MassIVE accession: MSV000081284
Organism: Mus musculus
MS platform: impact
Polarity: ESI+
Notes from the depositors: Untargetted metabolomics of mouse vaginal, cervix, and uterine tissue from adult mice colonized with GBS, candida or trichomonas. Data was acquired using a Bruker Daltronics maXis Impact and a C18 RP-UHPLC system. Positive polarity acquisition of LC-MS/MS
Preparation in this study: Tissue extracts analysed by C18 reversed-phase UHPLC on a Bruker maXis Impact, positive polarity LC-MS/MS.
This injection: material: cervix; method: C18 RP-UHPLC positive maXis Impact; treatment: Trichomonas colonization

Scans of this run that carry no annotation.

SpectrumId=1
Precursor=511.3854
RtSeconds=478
436.2096: 7,
382.7753: 5,
381.2750: 6,
380.7749: 16,
380.2730: 34,
372.2688: 11,
371.7669: 51,
371.2662: 100,
363.2639: 5,
362.7628: 20,
362.2596: 43,
264.2708: 21,
261.1582: 4,
258.0429: 11,
257.1504: 5,
248.1505: 4,
240.0306: 7,
216.9766: 8,
198.9681: 14,
184.0720: 6,
180.9599: 5

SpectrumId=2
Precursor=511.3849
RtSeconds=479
451.2140: 5,
436.2109: 6,
418.2025: 5,
380.7758: 14,
380.2706: 34,
372.2733: 20,
371.7684: 45,
371.2664: 100,
363.2639: 6,
362.7647: 25,
362.2619: 42,
276.0513: 6,
265.2758: 8,
264.2692: 24,
261.1602: 4,
258.0429: 15,
253.1474: 6,
240.0336: 6,
216.9807: 13,
198.9667: 12,
184.0742: 12,
180.9587: 8

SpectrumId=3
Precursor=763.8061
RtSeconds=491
763.8011: 37,
625.5195: 7,
623.5023: 4,
578.5237: 6,
577.5196: 26,
311.2925: 4,
185.0778: 10,
184.0743: 100,
164.0098: 6

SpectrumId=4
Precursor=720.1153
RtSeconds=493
720.1099: 50,
666.4849: 7,
576.5115: 7,
575.5047: 10,
542.4936: 12,
364.2630: 5,
361.2738: 21,
311.2957: 11,
185.0763: 4,
184.0743: 100

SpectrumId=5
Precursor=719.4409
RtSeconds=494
719.4408: 41,
577.5107: 4,
576.5085: 8,
575.5033: 17,
361.2756: 9,
311.2966: 8,
185.0770: 4,
184.0741: 100

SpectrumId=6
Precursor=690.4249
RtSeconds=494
690.4244: 100,
688.7537: 1,
688.4144: 4,
688.0889: 1,
549.4868: 2,
421.2392: 1,
377.2193: 1,
312.2994: 5,
311.2945: 12,
184.0751: 16,
177.1139: 1,
133.0848: 2,
89.0599: 1

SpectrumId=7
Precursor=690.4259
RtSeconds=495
690.4244: 100,
688.7534: 2,
688.4250: 2,
549.4812: 3,
377.2185: 2,
312.3007: 5,
311.2968: 15,
185.0753: 1,
184.0751: 15,
133.0878: 3,
89.0597: 2

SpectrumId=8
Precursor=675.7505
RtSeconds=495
675.7492: 100,
674.0690: 2,
673.7340: 2,
673.4102: 3,
672.9389: 3,
672.4432: 2,
613.3350: 1,
312.2974: 3,
311.2968: 13,
232.1363: 1,
188.1030: 2,
184.0745: 3,
177.1132: 2,
144.0791: 2,
133.0881: 1,
89.0608: 1

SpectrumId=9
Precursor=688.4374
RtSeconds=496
685.4664: 47,
662.0812: 25,
647.0629: 17,
549.4879: 33,
312.2994: 32,
311.2921: 100,
184.0733: 99,
144.0784: 20

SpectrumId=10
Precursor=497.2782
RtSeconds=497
497.2788: 100,
494.5552: 3,
442.2172: 6,
441.2152: 26,
380.2681: 5,
371.7659: 5,
371.2667: 23,
362.2585: 10,
216.9804: 4,
198.9694: 5,
184.0742: 7

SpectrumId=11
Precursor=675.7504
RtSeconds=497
675.7463: 100,
673.4234: 5,
673.3792: 5,
672.9359: 7,
311.2957: 18,
184.0771: 17

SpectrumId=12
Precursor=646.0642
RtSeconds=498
646.0623: 100,
644.3974: 7,
644.0441: 4,
643.4082: 11,
642.4139: 6,
519.2545: 2,
421.2419: 2,
380.2741: 2,
377.2103: 2,
371.2674: 7,
371.2268: 2,
313.3008: 2,
312.2990: 6,
311.2948: 21,
301.2128: 5,
133.0852: 3,
89.0599: 2

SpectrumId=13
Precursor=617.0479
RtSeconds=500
617.0462: 100,
613.4276: 2,
602.0184: 2,
558.0154: 14,
540.0059: 44,
494.0068: 2,
477.9906: 18,
475.9959: 12,
455.9831: 9,
415.9766: 5,
413.9834: 6,
393.9707: 7,
391.9771: 3,
353.9576: 4,
351.9574: 6,
333.9419: 2,
331.9561: 3,
329.9579: 2,
311.2932: 10,
290.9287: 4,
145.1026: 5,
89.0626: 2

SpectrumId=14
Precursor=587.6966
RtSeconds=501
587.6956: 100,
585.3867: 6,
585.3442: 4,
584.8655: 6,
584.3859: 7,
520.2635: 10,
519.2615: 28,
311.2965: 15,
177.1134: 4,
166.0909: 3

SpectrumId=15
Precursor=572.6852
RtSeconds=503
572.6877: 100,
569.3875: 10,
311.2938: 15

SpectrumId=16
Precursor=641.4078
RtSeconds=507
641.4110: 100,
639.3876: 18,
638.4323: 3,
617.0446: 4,
616.7050: 4,
380.2708: 5,
372.2640: 4,
371.7698: 7,
371.2637: 10,
362.2663: 3,
311.2947: 7,
284.2624: 7,
283.2684: 17,
256.2389: 3,
255.2340: 8,
175.1355: 3

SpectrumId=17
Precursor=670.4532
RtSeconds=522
670.4573: 100,
311.2554: 7,
184.0793: 4

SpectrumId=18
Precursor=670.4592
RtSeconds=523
670.4572: 100,
311.2643: 7

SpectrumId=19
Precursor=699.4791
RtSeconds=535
699.4811: 100,
697.4952: 6,
559.5147: 6,
529.3501: 4,
365.2677: 5,
364.2603: 11,
340.2861: 4,
339.2899: 14,
338.2791: 10,
337.2749: 34,
279.2678: 9,
184.0743: 49,
95.0853: 6

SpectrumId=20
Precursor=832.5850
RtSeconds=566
832.5820: 100,
831.0716: 16,
830.5679: 66,
775.5071: 7,
774.5150: 28,
773.5085: 64,
772.4982: 22,
771.4938: 41,
651.5331: 12,
650.5220: 37,
649.5161: 71,
648.5036: 22,
647.5009: 45,
628.5344: 8,
627.5351: 16,
625.5215: 11,
341.3071: 9,
208.0001: 6,
184.0744: 79,
164.9940: 6,
146.9828: 85,
86.0962: 14

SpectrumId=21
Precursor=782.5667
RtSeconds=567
782.5659: 52,
780.5497: 20,
724.4960: 14,
723.4934: 30,
722.4827: 6,
721.4767: 11,
600.5036: 11,
599.5011: 25,
598.4893: 5,
597.4857: 12,
578.5215: 7,
577.5189: 15,
575.5039: 7,
185.0776: 5,
184.0743: 100,
164.9935: 5,
146.9825: 71,
86.0970: 8

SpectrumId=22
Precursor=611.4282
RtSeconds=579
611.4257: 100,
608.4741: 8,
310.3112: 4,
185.0806: 4,
184.0753: 23,
104.1050: 7

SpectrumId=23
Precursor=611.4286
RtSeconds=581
611.4238: 100,
609.4840: 5,
608.4608: 13,
310.3146: 4,
283.2619: 4,
200.9542: 4,
184.0727: 17,
104.1082: 5

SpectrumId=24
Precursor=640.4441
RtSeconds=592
640.4461: 100,
311.2945: 8,
284.2676: 5,
283.2641: 28,
255.2320: 12

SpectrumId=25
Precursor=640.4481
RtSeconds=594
640.4440: 100,
638.7446: 5,
311.2959: 12,
284.2673: 7,
283.2669: 42,
255.2343: 17

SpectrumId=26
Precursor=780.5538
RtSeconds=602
780.5503: 58,
724.4969: 10,
723.4904: 28,
722.4806: 17,
721.4747: 29,
600.5057: 9,
599.5000: 27,
598.4907: 15,
597.4858: 29,
578.5225: 4,
577.5192: 20,
576.5076: 7,
575.5057: 16,
184.0745: 83,
164.9925: 6,
146.9823: 100,
86.0956: 10

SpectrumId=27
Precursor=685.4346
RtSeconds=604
685.4382: 100,
683.7885: 7,
683.4634: 7,
683.1312: 16,
682.7874: 7

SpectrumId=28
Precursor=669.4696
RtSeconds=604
669.4660: 100,
283.2611: 5,
226.9517: 16,
158.9663: 9

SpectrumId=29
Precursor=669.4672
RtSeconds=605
669.4657: 100,
283.2607: 3,
226.9525: 12,
158.9637: 5,
90.9779: 4

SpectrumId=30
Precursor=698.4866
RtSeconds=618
698.4892: 100,
430.9167: 5,
362.9198: 4,
294.9431: 5,
226.9532: 24,
158.9632: 10

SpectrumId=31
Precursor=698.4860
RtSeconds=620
698.4907: 100,
362.9297: 6,
226.9519: 42,
158.9655: 8

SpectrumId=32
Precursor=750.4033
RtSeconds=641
713.3848: 4,
712.3806: 19,
711.3809: 53,
710.3832: 53,
709.3810: 100

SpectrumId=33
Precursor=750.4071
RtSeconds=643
712.3803: 17,
711.3803: 51,
710.3837: 44,
709.3804: 100

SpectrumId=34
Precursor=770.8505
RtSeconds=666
727.4603: 5,
626.5258: 4,
498.8997: 4,
430.9119: 12,
362.9257: 18,
294.9372: 6,
265.9627: 6,
227.9552: 6,
226.9522: 100,
158.9665: 16,
90.9775: 5

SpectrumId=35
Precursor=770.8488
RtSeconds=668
728.4663: 4,
727.4680: 9,
626.5217: 4,
430.9171: 10,
362.9255: 20,
294.9428: 7,
265.9626: 7,
227.9572: 4,
226.9522: 100,
164.0076: 4,
158.9658: 15,
90.9779: 5

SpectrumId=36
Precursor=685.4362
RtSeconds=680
685.4361: 100,
226.9514: 1

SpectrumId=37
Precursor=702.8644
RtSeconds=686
430.9143: 6,
362.9282: 10,
294.9391: 7,
265.9629: 5,
226.9525: 100,
158.9646: 18,
90.9768: 7

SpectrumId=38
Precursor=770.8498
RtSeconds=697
430.9117: 11,
362.9268: 24,
294.9396: 7,
265.9642: 6,
227.9541: 5,
226.9522: 100,
158.9645: 18

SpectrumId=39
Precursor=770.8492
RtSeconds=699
430.9138: 15,
362.9271: 21,
294.9392: 11,
265.9617: 7,
227.9531: 4,
226.9525: 100,
158.9652: 12,
90.9775: 6

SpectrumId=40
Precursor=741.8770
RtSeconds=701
740.1484: 6,
600.5065: 7,
599.5059: 7,
401.9392: 12,
362.9262: 12,
294.9378: 6,
266.9670: 14,
265.9629: 100,
226.9537: 74,
226.9277: 10,
197.9760: 11,
158.9653: 14,
129.9876: 18

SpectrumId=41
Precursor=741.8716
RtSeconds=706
599.4979: 8,
469.9261: 9,
430.9111: 7,
401.9387: 15,
362.9263: 13,
336.9312: 6,
266.9614: 6,
265.9632: 100,
226.9523: 85,
197.9720: 8,
158.9657: 22,
129.9867: 25,
90.9791: 10

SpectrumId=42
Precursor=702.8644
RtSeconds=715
362.9269: 15,
294.9404: 6,
226.9525: 100,
158.9647: 21,
90.9769: 8

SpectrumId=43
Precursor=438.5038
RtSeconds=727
438.5034: 100,
437.2337: 16
